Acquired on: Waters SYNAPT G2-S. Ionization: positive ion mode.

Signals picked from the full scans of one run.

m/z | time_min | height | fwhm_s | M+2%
526.886 | 0.32 | 1.3e3 | 12 | -
157.133 | 0.60 | 7.5e3 | 14 | -
317.015 | 0.60 | 4.9e3 | 12 | -
266.173 | 0.70 | 8.8e3 | 20 | -
267.156 | 0.70 | 7.5e3 | 20 | -
130.086 | 0.70 | 3.6e3 | 12 | -
365.108 | 0.70 | 3.1e3 | 29 | -
178.058 | 0.70 | 2.7e3 | 15 | -
110.071 | 0.75 | 5.7e3 | 18 | -
156.077 | 0.75 | 5.5e3 | 18 | -
389.254 | 0.75 | 4.7e3 | 12 | -
246.119 | 0.75 | 3.7e3 | 12 | -
246.181 | 0.75 | 3.6e3 | 15 | -
216.129 | 0.75 | 2.4e3 | 157 | -
230.144 | 0.75 | 1.5e3 | 15 | -
342.373 | 0.81 | 3.0e3 | 17 | -
353.265 | 0.81 | 1.4e3 | 12 | -
175.119 | 0.86 | 7.2e3 | 26 | -
200.073 | 0.86 | 2.9e3 | 171 | -
408.307 | 0.91 | 6.5e3 | 11 | -
399.144 | 0.91 | 2.3e3 | 15 | -
182.063 | 0.91 | 2.2e3 | 151 | -
521.329 | 0.91 | 2.0e3 | 12 | -
218.109 | 0.91 | 1.9e3 | 15 | -
170.129 | 0.91 | 1.4e3 | 99 | -
393.305 | 0.96 | 1.3e4 | 14 | -
409.282 | 0.96 | 1.1e4 | 14 | -
310.235 | 0.96 | 1.1e4 | 17 | -
268.263 | 0.96 | 8.2e3 | 14 | -
176.092 | 0.96 | 2.8e3 | 61 | -
289.254 | 0.96 | 2.7e3 | 35 | -
467.245 | 0.96 | 2.6e3 | 38 | -
685.282 | 0.96 | 2.2e3 | 29 | -
560.326 | 0.96 | 1.8e3 | 20 | -
168.047 | 0.96 | 1.3e3 | 17 | -
272.294 | 1.04 | 1.3e4 | 20 | -
312.362 | 1.04 | 1.1e4 | 14 | -
144.982 | 1.04 | 3.9e3 | 174 | -
103.955 | 1.04 | 3.7e3 | 750 | -
121.966 | 1.04 | 2.9e3 | 165 | -
343.144 | 1.04 | 1.9e3 | 32 | -
544.339 | 1.09 | 7.6e3 | 15 | -
727.449 | 1.09 | 3.8e3 | 370 | -
620.228 | 1.09 | 3.1e3 | 32 | -
596.288 | 1.09 | 3.0e3 | 29 | -
392.312 | 1.09 | 2.6e3 | 35 | -
222.113 | 1.09 | 1.7e3 | 38 | -
327.228 | 1.14 | 2.4e3 | 261 | -
328.175 | 1.14 | 1.9e3 | 26 | -
139.050 | 1.14 | 1.6e3 | 93 | -
551.347 | 1.19 | 3.0e3 | 26 | -
172.170 | 1.19 | 1.3e3 | 29 | -
437.313 | 1.24 | 5.1e3 | 15 | -
421.341 | 1.24 | 4.1e3 | 38 | -
407.188 | 1.24 | 1.9e3 | 32 | -
243.122 | 1.24 | 1.4e3 | 18 | -
595.872 | 1.29 | 1.5e3 | 21 | -
151.114 | 1.29 | 1.4e3 | 32 | -
372.347 | 1.34 | 9.6e3 | 9 | -
512.414 | 1.34 | 6.7e3 | 12 | -
231.251 | 1.34 | 1.7e3 | 32 | -
105.954 | 1.34 | 1.7e3 | 110 | -
892.541 | 1.34 | 1.6e3 | 35 | -
717.464 | 1.34 | 1.5e3 | 35 | -
218.110 | 1.34 | 1.4e3 | 32 | -
468.388 | 1.39 | 5.4e3 | 14 | -
132.102 | 1.39 | 2.3e3 | 180 | -
104.071 | 1.39 | 1.5e3 | 29 | -
352.320 | 1.44 | 6.2e3 | 11 | -
363.310 | 1.44 | 3.8e3 | 14 | -
303.232 | 1.44 | 2.8e3 | 49 | -
84.960 | 1.52 | 5.1e3 | 804 | -
393.209 | 1.52 | 1.5e3 | 46 | -
1169.851 | 1.57 | 2.8e3 | 40 | -
719.945 | 1.57 | 1.8e3 | 52 | -
184.073 | 1.67 | 5.5e3 | 105 | -
225.179 | 1.67 | 1.9e3 | 145 | -
155.047 | 1.67 | 1.8e3 | 96 | -
737.261 | 1.67 | 1.6e3 | 38 | -
169.117 | 1.72 | 1.7e3 | 148 | -
104.107 | 1.77 | 7.9e3 | 12 | -
255.232 | 1.77 | 1.8e3 | 35 | -
516.300 | 1.82 | 3.2e3 | 61 | -
601.286 | 1.82 | 2.8e3 | 49 | -
172.095 | 1.82 | 2.7e3 | 165 | -
354.337 | 1.82 | 2.5e3 | 15 | -
288.252 | 1.82 | 1.7e3 | 17 | -
590.422 | 1.82 | 1.6e3 | 35 | -
533.384 | 1.82 | 1.6e3 | 38 | -
540.446 | 1.87 | 5.8e3 | 17 | -
392.291 | 1.87 | 4.1e3 | 20 | -
239.089 | 1.87 | 1.9e3 | 119 | -
565.853 | 1.87 | 1.8e3 | 41 | -
195.149 | 1.87 | 1.7e3 | 159 | -
534.052 | 1.87 | 1.6e3 | 32 | -
496.419 | 1.92 | 4.4e3 | 14 | -
183.132 | 2.00 | 1.6e3 | 41 | -
150.027 | 2.00 | 1.6e3 | 35 | -
121.040 | 2.05 | 2.9e3 | 373 | -
226.180 | 2.05 | 2.2e3 | 122 | -
563.417 | 2.05 | 2.2e3 | 23 | -
211.110 | 2.05 | 1.8e3 | 130 | -
651.467 | 2.05 | 1.7e3 | 38 | -
352.103 | 2.10 | 1.6e3 | 23 | -
365.161 | 2.20 | 1.8e3 | 105 | -
112.096 | 2.20 | 1.8e3 | 23 | -
481.296 | 2.20 | 1.6e3 | 32 | -
114.111 | 2.25 | 2.0e3 | 177 | -
267.158 | 2.25 | 1.9e3 | 107 | -
124.076 | 2.25 | 1.5e3 | 49 | -
678.469 | 2.30 | 4.2e3 | 18 | -
135.117 | 2.30 | 1.4e3 | 38 | -
325.271 | 2.30 | 1.4e3 | 32 | -
581.895 | 2.35 | 1.7e3 | 43 | -
654.409 | 2.35 | 1.6e3 | 43 | -
579.862 | 2.35 | 1.6e3 | 37 | -
517.312 | 2.35 | 1.4e3 | 40 | -
355.222 | 2.40 | 1.6e3 | 102 | -
892.540 | 2.40 | 1.5e3 | 70 | -
289.253 | 2.40 | 1.5e3 | 26 | -
167.118 | 2.40 | 1.5e3 | 20 | -
836.591 | 2.48 | 2.3e3 | 29 | -
180.113 | 2.48 | 1.6e3 | 32 | -
626.421 | 2.48 | 1.5e3 | 58 | -
174.128 | 2.53 | 1.5e3 | 32 | -
279.254 | 2.58 | 2.0e3 | 52 | -
255.232 | 2.58 | 1.6e3 | 15 | -
604.354 | 2.58 | 1.6e3 | 55 | -
565.855 | 2.63 | 1.7e3 | 17 | -
133.068 | 2.63 | 1.6e3 | 61 | -
133.101 | 2.68 | 1.6e3 | 63 | -
231.251 | 2.68 | 1.5e3 | 69 | -
790.558 | 2.74 | 6.1e3 | 21 | -
301.214 | 2.74 | 3.7e3 | 26 | -
828.516 | 2.74 | 2.9e3 | 24 | -
288.252 | 2.74 | 2.2e3 | 69 | -
360.324 | 2.74 | 2.1e3 | 18 | -
149.133 | 2.74 | 1.9e3 | 73 | -
1040.630 | 2.74 | 1.6e3 | 67 | -
242.284 | 2.84 | 1.7e3 | 73 | -
328.176 | 2.84 | 1.6e3 | 78 | -
444.441 | 2.89 | 6.3e3 | 32 | -
249.185 | 2.89 | 1.7e3 | 133 | -
139.050 | 2.89 | 1.5e3 | 23 | -
639.945 | 2.97 | 1.6e3 | 29 | -
129.102 | 3.07 | 1.6e3 | 32 | -
210.160 | 3.12 | 1.8e3 | 157 | -
1053.769 | 3.12 | 1.6e3 | 35 | -
172.170 | 3.17 | 1.6e3 | 23 | -
227.176 | 3.22 | 3.3e3 | 370 | -
382.254 | 3.22 | 1.7e3 | 96 | -
368.425 | 3.37 | 1.1e4 | 93 | -
535.334 | 3.37 | 2.2e3 | 350 | -
719.946 | 3.37 | 2.0e3 | 43 | -
727.951 | 3.37 | 1.9e3 | 130 | -
565.855 | 3.37 | 1.8e3 | 37 | -
617.384 | 3.45 | 3.4e3 | 762 | -
573.358 | 3.45 | 2.7e3 | 350 | -
551.345 | 3.45 | 2.2e3 | 122 | -
363.310 | 3.45 | 1.8e3 | 107 | -
543.339 | 3.50 | 2.8e3 | 350 | -
639.899 | 3.50 | 2.4e3 | 353 | -
595.872 | 3.50 | 2.2e3 | 23 | -
155.047 | 3.50 | 1.9e3 | 38 | -
683.925 | 3.55 | 2.5e3 | 356 | -
705.938 | 3.55 | 2.4e3 | 168 | -
570.913 | 3.55 | 2.4e3 | 49 | -
661.482 | 3.55 | 2.2e3 | 66 | -
590.422 | 3.55 | 2.1e3 | 73 | -
980.593 | 3.55 | 1.8e3 | 122 | -
713.972 | 3.60 | 3.6e3 | 171 | -
513.888 | 3.60 | 2.8e3 | 209 | -
151.096 | 3.60 | 2.5e3 | 318 | -
437.312 | 3.60 | 2.5e3 | 273 | -
696.437 | 3.60 | 2.5e3 | 289 | -
302.248 | 3.60 | 2.4e3 | 315 | -
626.421 | 3.60 | 2.4e3 | 124 | -
513.367 | 3.60 | 2.4e3 | 136 | -
74.097 | 3.60 | 2.4e3 | 174 | -
416.373 | 3.60 | 2.2e3 | 171 | -
661.957 | 3.60 | 1.9e3 | 12 | -
496.420 | 3.60 | 1.9e3 | 55 | -
848.515 | 3.60 | 1.8e3 | 67 | -
496.876 | 3.65 | 6.1e3 | 130 | -
638.971 | 3.65 | 5.7e3 | 96 | -
920.687 | 3.65 | 4.0e3 | 245 | -
669.946 | 3.65 | 4.0e3 | 200 | -
876.660 | 3.65 | 4.0e3 | 189 | -
700.556 | 3.65 | 2.8e3 | 200 | -
952.577 | 3.65 | 2.3e3 | 171 | -
118.123 | 3.65 | 2.1e3 | 171 | -
267.172 | 3.65 | 2.0e3 | 180 | -
621.437 | 3.65 | 1.9e3 | 26 | -
546.396 | 3.65 | 1.9e3 | 15 | -
683.971 | 3.65 | 1.8e3 | 20 | -
503.309 | 3.65 | 1.8e3 | 139 | -
623.953 | 3.70 | 1.2e4 | 286 | -
711.504 | 3.70 | 1.1e4 | 299 | -
312.326 | 3.70 | 7.9e3 | 127 | -
772.613 | 3.70 | 7.9e3 | 151 | -
734.019 | 3.70 | 6.3e3 | 273 | -
540.901 | 3.70 | 6.1e3 | 130 | -
562.915 | 3.70 | 6.1e3 | 116 | -
646.467 | 3.70 | 5.7e3 | 328 | -
474.863 | 3.70 | 4.5e3 | 130 | -
585.430 | 3.70 | 4.3e3 | 119 | -
628.954 | 3.70 | 4.0e3 | 104 | -
535.901 | 3.70 | 3.9e3 | 283 | -
836.087 | 3.70 | 3.8e3 | 136 | -
749.037 | 3.70 | 3.4e3 | 142 | -
501.338 | 3.70 | 3.3e3 | 296 | -
548.393 | 3.70 | 3.1e3 | 162 | -
1184.845 | 3.70 | 3.0e3 | 203 | -
729.591 | 3.70 | 2.7e3 | 113 | -
661.912 | 3.70 | 2.6e3 | 318 | -
660.438 | 3.70 | 2.5e3 | 283 | -
519.041 | 3.70 | 2.4e3 | 154 | -
1057.704 | 3.70 | 2.4e3 | 67 | -
1145.756 | 3.70 | 2.3e3 | 78 | -
584.473 | 3.70 | 2.3e3 | 113 | -
483.877 | 3.70 | 2.2e3 | 128 | -
548.899 | 3.70 | 2.2e3 | 58 | -
316.263 | 3.70 | 2.1e3 | 125 | -
1009.742 | 3.70 | 2.1e3 | 122 | -
533.384 | 3.70 | 2.1e3 | 212 | -
482.860 | 3.70 | 2.0e3 | 44 | -
908.551 | 3.70 | 2.0e3 | 160 | -
936.567 | 3.70 | 1.9e3 | 183 | -
667.979 | 3.75 | 1.2e4 | 305 | -
948.718 | 3.75 | 1.2e4 | 139 | 20
1124.824 | 3.75 | 1.0e4 | 113 | 24
816.640 | 3.75 | 9.8e3 | 142 | -
1168.850 | 3.75 | 9.1e3 | 125 | 24
818.590 | 3.75 | 4.5e3 | 23 | -
606.941 | 3.75 | 4.1e3 | 180 | -
1052.766 | 3.75 | 3.7e3 | 203 | -
744.582 | 3.75 | 2.9e3 | 261 | -
603.907 | 3.75 | 2.8e3 | 209 | -
612.503 | 3.75 | 2.5e3 | 72 | -
1013.675 | 3.75 | 2.4e3 | 76 | -
161.096 | 3.75 | 2.4e3 | 373 | -
563.068 | 3.75 | 2.3e3 | 64 | -
341.265 | 3.75 | 2.3e3 | 350 | -
477.304 | 3.75 | 2.1e3 | 232 | -
634.448 | 3.75 | 1.9e3 | 130 | -
419.315 | 3.80 | 1.3e4 | 154 | -
992.744 | 3.80 | 1.2e4 | 134 | -
904.692 | 3.80 | 1.1e4 | 152 | -
1036.771 | 3.80 | 1.1e4 | 122 | 20
860.665 | 3.80 | 1.1e4 | 130 | -
1080.797 | 3.80 | 1.1e4 | 140 | 24
275.164 | 3.80 | 9.9e3 | 136 | -
796.545 | 3.80 | 8.9e3 | 17 | -
303.304 | 3.80 | 7.7e3 | 20 | -
813.572 | 3.80 | 6.5e3 | 174 | -
360.324 | 3.80 | 6.4e3 | 17 | -
71.086 | 3.80 | 6.0e3 | 142 | -
85.101 | 3.80 | 3.8e3 | 142 | -
433.331 | 3.80 | 3.7e3 | 159 | -
503.326 | 3.80 | 3.7e3 | 52 | -
455.337 | 3.80 | 3.5e3 | 408 | -
1140.818 | 3.80 | 3.5e3 | 145 | -
799.559 | 3.80 | 3.2e3 | 171 | -
596.509 | 3.80 | 3.2e3 | 122 | -
251.046 | 3.80 | 3.2e3 | 347 | -
441.326 | 3.80 | 3.0e3 | 81 | -
254.248 | 3.80 | 2.9e3 | 116 | -
280.263 | 3.80 | 2.8e3 | 197 | -
906.686 | 3.80 | 2.7e3 | 602 | -
421.334 | 3.80 | 2.7e3 | 210 | -
339.288 | 3.80 | 2.7e3 | 46 | -
261.148 | 3.80 | 2.7e3 | 180 | -
353.266 | 3.80 | 2.7e3 | 197 | -
310.235 | 3.80 | 2.6e3 | 293 | -
141.164 | 3.80 | 2.6e3 | 110 | -
135.117 | 3.80 | 2.6e3 | 125 | -
609.281 | 3.80 | 2.5e3 | 267 | -
1101.729 | 3.80 | 2.5e3 | 64 | -
312.167 | 3.80 | 2.5e3 | 58 | -
656.529 | 3.80 | 2.4e3 | 139 | -
921.690 | 3.80 | 2.3e3 | 73 | -
319.226 | 3.80 | 2.3e3 | 318 | -
255.232 | 3.80 | 2.3e3 | 67 | -
965.717 | 3.80 | 2.2e3 | 81 | -
311.313 | 3.80 | 2.2e3 | 32 | -
493.349 | 3.80 | 2.2e3 | 81 | -
226.180 | 3.80 | 2.1e3 | 35 | -
1189.783 | 3.80 | 2.0e3 | 58 | -
289.253 | 3.80 | 2.0e3 | 87 | -
407.336 | 3.80 | 1.9e3 | 66 | -
678.474 | 3.80 | 1.9e3 | 73 | -
791.559 | 3.85 | 1.2e4 | 142 | -
689.992 | 3.85 | 1.1e4 | 305 | -
557.915 | 3.85 | 6.3e3 | 180 | -
391.284 | 3.85 | 6.2e3 | 244 | -
728.588 | 3.85 | 5.9e3 | 151 | -
684.561 | 3.85 | 4.9e3 | 128 | -
1008.739 | 3.85 | 4.0e3 | 209 | -
832.634 | 3.85 | 3.8e3 | 197 | -
465.340 | 3.85 | 3.5e3 | 254 | -
778.045 | 3.85 | 3.3e3 | 296 | -
629.457 | 3.85 | 3.1e3 | 206 | -
114.091 | 3.85 | 2.8e3 | 370 | -
857.597 | 3.85 | 2.8e3 | 187 | -
639.946 | 3.85 | 2.4e3 | 58 | -
526.886 | 3.85 | 2.3e3 | 180 | -
505.388 | 3.93 | 9.4e3 | 136 | -
535.399 | 3.93 | 8.4e3 | 247 | -
513.385 | 3.93 | 5.2e3 | 171 | -
528.404 | 3.93 | 4.2e3 | 133 | -
647.933 | 3.93 | 4.1e3 | 122 | -
625.920 | 3.93 | 3.9e3 | 110 | -
651.468 | 3.93 | 3.3e3 | 157 | -
670.447 | 3.93 | 3.1e3 | 165 | -
568.477 | 3.93 | 2.4e3 | 99 | -
452.850 | 3.93 | 2.3e3 | 99 | -
504.365 | 3.93 | 2.1e3 | 119 | -
695.498 | 3.93 | 1.9e3 | 35 | -
584.928 | 3.98 | 5.4e3 | 122 | -
660.985 | 3.98 | 5.3e3 | 154 | -
705.011 | 3.98 | 5.1e3 | 145 | -
607.440 | 3.98 | 3.8e3 | 187 | -
788.608 | 3.98 | 3.7e3 | 276 | -
691.959 | 3.98 | 3.6e3 | 248 | -
385.234 | 3.98 | 3.0e3 | 315 | -
491.373 | 3.98 | 3.0e3 | 293 | -
735.985 | 3.98 | 2.6e3 | 194 | -
475.365 | 3.98 | 2.4e3 | 139 | -
572.933 | 3.98 | 2.4e3 | 104 | -
394.303 | 3.98 | 2.4e3 | 187 | -
757.998 | 3.98 | 2.0e3 | 24 | -
447.404 | 3.98 | 1.9e3 | 66 | -
594.445 | 4.03 | 1.0e4 | 184 | -
518.889 | 4.03 | 6.7e3 | 116 | -
459.276 | 4.03 | 5.7e3 | 264 | -
861.670 | 4.03 | 5.5e3 | 142 | -
550.418 | 4.03 | 5.4e3 | 159 | -
727.024 | 4.03 | 4.5e3 | 128 | -
817.643 | 4.03 | 4.5e3 | 142 | -
794.533 | 4.03 | 4.3e3 | 32 | -
594.946 | 4.03 | 3.0e3 | 226 | -
276.169 | 4.03 | 2.8e3 | 309 | -
427.282 | 4.03 | 2.5e3 | 210 | -
994.749 | 4.03 | 2.4e3 | 90 | -
444.333 | 4.03 | 2.4e3 | 364 | -
706.486 | 4.03 | 2.3e3 | 32 | -
509.324 | 4.03 | 2.3e3 | 148 | -
303.232 | 4.03 | 2.1e3 | 174 | -
113.133 | 4.08 | 5.4e3 | 274 | -
150.027 | 4.08 | 2.6e3 | 200 | -
552.483 | 4.08 | 2.5e3 | 119 | -
581.894 | 4.08 | 2.4e3 | 107 | -
504.873 | 4.08 | 2.3e3 | 183 | -
506.392 | 4.08 | 2.3e3 | 78 | -
858.100 | 4.08 | 2.2e3 | 125 | -
685.564 | 4.08 | 2.0e3 | 84 | -
773.616 | 4.13 | 3.7e3 | 145 | -
705.508 | 4.13 | 2.2e3 | 32 | -
461.360 | 4.13 | 2.0e3 | 50 | -
748.536 | 4.18 | 1.1e4 | 137 | -
443.303 | 4.18 | 4.4e3 | 189 | -
524.452 | 4.18 | 1.7e3 | 15 | -
702.501 | 4.23 | 9.0e3 | 17 | -
519.387 | 4.23 | 4.4e3 | 171 | -
740.463 | 4.23 | 4.2e3 | 35 | -
673.484 | 4.23 | 3.8e3 | 70 | -
645.399 | 4.23 | 2.8e3 | 373 | -
672.980 | 4.23 | 2.4e3 | 104 | -
350.303 | 4.23 | 1.9e3 | 23 | -
195.149 | 4.23 | 1.8e3 | 41 | -
219.175 | 4.28 | 1.1e4 | 17 | -
505.890 | 4.28 | 5.4e3 | 142 | -
616.958 | 4.28 | 4.0e3 | 122 | -
650.967 | 4.28 | 3.4e3 | 209 | -
195.124 | 4.28 | 2.6e3 | 370 | -
774.563 | 4.33 | 9.3e3 | 23 | -
121.966 | 4.33 | 1.8e3 | 29 | -
689.426 | 4.33 | 1.6e3 | 37 | -
648.436 | 4.41 | 3.3e3 | 280 | -
697.932 | 4.41 | 2.2e3 | 347 | -
123.117 | 4.41 | 1.8e3 | 70 | -
458.274 | 4.46 | 1.2e4 | 197 | -
333.147 | 4.46 | 2.1e3 | 38 | -
296.294 | 4.46 | 1.9e3 | 21 | -
239.106 | 4.46 | 1.8e3 | 32 | -
393.299 | 4.51 | 8.3e3 | 302 | -
327.252 | 4.51 | 2.2e3 | 75 | -
301.215 | 4.51 | 2.0e3 | 43 | -
123.044 | 4.51 | 1.7e3 | 35 | -
337.274 | 4.56 | 7.9e3 | 24 | -
784.583 | 4.56 | 5.4e3 | 26 | -
640.535 | 4.56 | 4.2e3 | 128 | -
139.086 | 4.56 | 2.2e3 | 157 | -
749.462 | 4.56 | 1.9e3 | 40 | -
551.345 | 4.56 | 1.7e3 | 24 | -
800.577 | 4.66 | 9.0e3 | 18 | -
194.118 | 4.66 | 2.4e3 | 206 | -
577.367 | 4.66 | 1.9e3 | 32 | -
456.316 | 4.72 | 5.5e3 | 177 | -
824.575 | 4.72 | 2.9e3 | 26 | -
